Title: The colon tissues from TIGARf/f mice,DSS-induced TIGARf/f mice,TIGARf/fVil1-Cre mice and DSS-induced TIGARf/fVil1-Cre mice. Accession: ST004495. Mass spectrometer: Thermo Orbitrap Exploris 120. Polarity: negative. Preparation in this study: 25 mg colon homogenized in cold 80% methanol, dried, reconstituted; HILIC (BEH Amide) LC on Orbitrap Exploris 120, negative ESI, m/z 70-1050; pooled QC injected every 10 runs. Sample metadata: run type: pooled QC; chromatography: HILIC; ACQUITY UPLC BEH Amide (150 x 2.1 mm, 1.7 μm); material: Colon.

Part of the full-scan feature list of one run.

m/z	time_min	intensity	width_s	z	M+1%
134.8947	0.03	2.0e5	2	-	-
101.0608	0.03	1.5e5	2	-	-
119.9470	0.03	1.4e5	5	-	-
118.0159	0.03	5.9e4	2	-	-
73.0295	0.04	3.0e5	3	-	-
114.9341	0.05	2.9e5	10	-	-
93.0095	0.05	9.0e4	4	-	-
102.0098	0.05	8.7e4	8	-	-
104.0129	0.05	4.8e4	4	-	-
119.0235	0.06	4.0e4	5	1	14
121.0158	0.07	7.9e4	4	-	-
84.9907	0.08	1.7e5	5	-	-
96.0203	0.08	1.6e5	4	-	-
112.0153	0.08	1.2e5	8	-	-
80.0016	0.08	1.2e5	4	-	-
118.0159	0.08	6.5e4	3	-	-
79.0176	0.08	4.2e4	4	-	-
98.0248	0.09	7.5e4	6	-	-
116.9231	0.09	4.5e4	10	-	-
88.0040	0.09	3.3e4	6	-	-
78.9189	0.10	2.1e5	16	-	-
75.0088	0.10	1.2e5	1	-	-
101.0608	0.11	1.5e5	8	-	-
84.9907	0.12	1.6e5	4	1	2
76.9700	0.12	4.8e4	5	-	-
80.0016	0.13	1.2e5	5	-	-
104.0129	0.13	4.6e4	5	-	-
143.9914	0.14	1.2e5	10	-	-
83.0251	0.14	7.8e4	5	-	-
90.0098	0.14	3.9e4	4	-	-
96.0203	0.15	1.8e5	4	-	-
75.0088	0.16	1.3e5	5	-	-
93.0095	0.17	9.6e4	7	-	-
109.0156	0.17	8.3e4	6	-	-
121.0158	0.17	7.9e4	5	-	-
108.0316	0.17	4.4e4	5	-	-
79.0176	0.17	4.3e4	5	-	-
119.0236	0.17	4.1e4	5	-	-
82.0285	0.17	3.4e4	5	-	-
106.0285	0.17	3.3e4	5	-	-
92.0129	0.17	3.3e4	5	-	-
134.8947	0.18	2.0e5	3	-	-
119.9470	0.18	1.5e5	5	-	-
118.9269	0.19	1.6e5	5	-	-
116.9724	0.19	7.8e4	5	-	-
98.9491	0.19	5.4e4	14	-	-
121.9441	0.19	5.2e4	48	-	-
115.0401	0.19	4.2e4	4	-	-
132.8679	0.20	1.2e5	14	-	-
89.0244	0.20	1.0e5	2	-	-
134.8947	0.21	1.9e5	2	-	-
119.9470	0.21	1.5e5	2	-	-
122.9758	0.21	5.2e4	2	-	-
115.0765	0.21	4.2e4	8	-	-
118.9269	0.21	1.6e5	2	-	-
75.0088	0.21	1.3e5	6	-	-
143.9914	0.21	1.2e5	2	-	-
98.0248	0.21	7.3e4	3	-	-
93.0095	0.22	1.0e5	8	-	-
102.0098	0.22	9.1e4	9	-	-
80.0016	0.23	1.2e5	2	1	4
116.9235	0.23	4.3e4	16	-	-
79.0176	0.24	4.4e4	4	-	-
143.9914	0.25	1.2e5	2	-	-
112.0153	0.25	1.2e5	9	-	-
118.0159	0.25	7.3e4	5	-	-
104.0129	0.25	4.8e4	4	-	-
76.9700	0.25	4.6e4	8	-	-
134.8947	0.26	1.8e5	5	-	-
84.9907	0.26	1.6e5	5	-	-
80.0016	0.26	1.2e5	2	1	4
116.9725	0.26	7.5e4	19	-	-
90.0098	0.26	4.2e4	7	-	-
96.0203	0.27	2.0e5	5	-	-
121.0157	0.27	8.2e4	5	-	-
119.0236	0.27	4.6e4	4	-	-
106.0285	0.27	4.0e4	5	-	-
82.0285	0.27	3.7e4	4	-	-
94.9807	0.28	2.0e5	2	-	-
75.0088	0.28	1.2e5	8	-	-
89.0244	0.29	1.0e5	11	-	-
102.0098	0.29	8.4e4	2	-	-
143.9914	0.29	1.3e5	4	-	-
73.0295	0.30	3.0e5	3	-	-
114.9341	0.30	2.8e5	4	-	-
78.9189	0.30	2.0e5	12	-	-
119.9470	0.30	1.4e5	5	-	-
123.9021	0.30	3.9e4	11	-	-
118.9269	0.30	1.6e5	6	-	-
98.0248	0.31	7.0e4	5	-	-
112.0153	0.31	1.3e5	4	-	-
104.0129	0.32	4.7e4	2	-	-
76.9700	0.34	4.6e4	3	-	-
114.9341	0.35	2.8e5	4	-	-
90.0098	0.35	4.3e4	7	-	-
82.0285	0.35	3.3e4	5	-	-
92.0129	0.35	3.2e4	5	-	-
84.9907	0.36	1.7e5	5	-	-
119.9470	0.36	1.4e5	7	-	-
80.0016	0.36	1.2e5	5	-	-
117.0208	0.36	8.9e4	5	-	-
108.0316	0.36	5.2e4	5	-	-
111.0313	0.36	4.8e4	9	-	-
116.9233	0.36	3.8e4	8	-	-
96.0203	0.37	2.1e5	5	-	-
129.0558	0.37	1.3e5	29	-	-
112.0153	0.37	1.3e5	6	-	-
83.0251	0.37	7.6e4	10	-	-
112.9993	0.37	7.1e4	11	-	-
104.0129	0.37	5.2e4	2	-	-
106.0285	0.37	3.3e4	5	-	-
72.9931	0.38	6.5e4	16	-	-
100.9336	0.38	3.7e4	8	-	-
102.0098	0.39	1.0e5	8	-	-
94.9807	0.39	2.0e5	8	-	-
118.9269	0.39	1.6e5	6	-	-
75.0088	0.39	1.2e5	2	-	-
122.9758	0.40	4.9e4	3	-	-
73.0295	0.42	3.1e5	6	-	-
76.9700	0.42	4.7e4	4	-	-
121.0158	0.43	9.3e4	5	-	-
104.0129	0.43	4.6e4	3	-	-
82.0285	0.43	3.4e4	5	-	-
80.0016	0.44	1.2e5	2	-	-
118.0160	0.44	7.7e4	5	-	-
98.0248	0.44	7.0e4	5	-	-
122.9758	0.45	4.4e4	3	-	-
104.0129	0.46	4.7e4	2	-	-
96.0203	0.47	2.2e5	5	-	-
84.9907	0.47	1.7e5	6	-	-
112.0153	0.47	1.3e5	5	-	-
80.0016	0.47	1.2e5	1	1	5
79.0176	0.47	5.0e4	5	-	-
119.0236	0.47	4.8e4	5	1	15
87.0087	0.47	4.5e4	19	-	-
106.0285	0.47	3.6e4	5	-	-
134.8947	0.47	1.7e5	8	-	-
119.9470	0.47	1.4e5	2	-	-
75.0088	0.48	1.2e5	6	-	-
116.9231	0.48	4.5e4	12	-	-
102.0098	0.49	1.0e5	3	-	-
78.9189	0.49	2.0e5	2	-	-
93.0095	0.49	1.1e5	13	-	-
73.0295	0.50	2.9e5	3	-	-
119.9470	0.50	1.4e5	3	-	-
118.9328	0.50	4.9e4	22	-	-
143.9914	0.51	1.3e5	15	-	-
121.0158	0.51	9.0e4	5	-	-
112.9993	0.51	7.2e4	8	-	-
118.9926	0.51	4.8e4	23	-	-
115.0765	0.51	4.5e4	50	-	-
90.0098	0.51	4.1e4	3	-	-
115.0401	0.51	4.0e4	8	1	9
118.9269	0.52	1.6e5	7	-	-
80.0016	0.53	1.2e5	5	-	-
96.0203	0.54	2.1e5	4	-	-
112.0153	0.54	1.2e5	6	-	-
119.0236	0.54	4.8e4	5	-	-
90.0098	0.54	4.2e4	9	-	-
84.9907	0.55	1.6e5	5	-	-
109.0156	0.55	9.0e4	23	-	-
98.9491	0.55	5.5e4	6	-	-
79.0176	0.55	4.8e4	5	-	-
76.9700	0.55	4.5e4	3	-	-
106.0285	0.55	3.4e4	5	-	-
104.0129	0.56	4.7e4	5	1	5
129.0558	0.57	1.3e5	11	-	-
119.9470	0.57	1.3e5	3	-	-
132.8679	0.57	1.2e5	4	-	-
122.9758	0.57	4.8e4	7	-	-
94.9807	0.57	2.0e5	4	-	-
89.0244	0.57	1.0e5	6	-	-
83.0251	0.57	7.9e4	5	-	-
115.0402	0.57	4.2e4	7	-	-
78.9189	0.58	2.0e5	10	-	-
102.0098	0.58	9.0e4	1	-	-
114.9343	0.58	2.7e5	2	-	-
118.9269	0.58	1.5e5	8	-	-
124.0019	0.58	1.4e5	2	-	-
116.9725	0.58	7.1e4	21	-	-
116.9233	0.58	4.4e4	11	-	-
94.9807	0.59	2.0e5	4	-	-
75.0088	0.60	1.3e5	10	-	-
122.9758	0.60	4.7e4	8	-	-
73.0295	0.61	3.1e5	5	-	-
114.9341	0.61	2.8e5	3	-	-
119.9470	0.61	1.3e5	5	-	-
143.9914	0.61	1.3e5	5	-	-
132.8679	0.61	1.2e5	4	-	-
83.0251	0.61	7.6e4	8	-	-
112.0153	0.62	1.3e5	10	-	-
80.0016	0.62	1.3e5	5	-	-
118.0160	0.63	7.3e4	3	-	-
104.0129	0.63	4.9e4	5	1	4
84.9907	0.64	1.6e5	5	-	-
76.9700	0.64	4.6e4	5	-	-
123.9021	0.64	3.7e4	17	-	-
82.0285	0.64	3.7e4	5	-	-
96.0203	0.65	2.2e5	5	-	-
117.0208	0.65	9.3e4	5	-	-
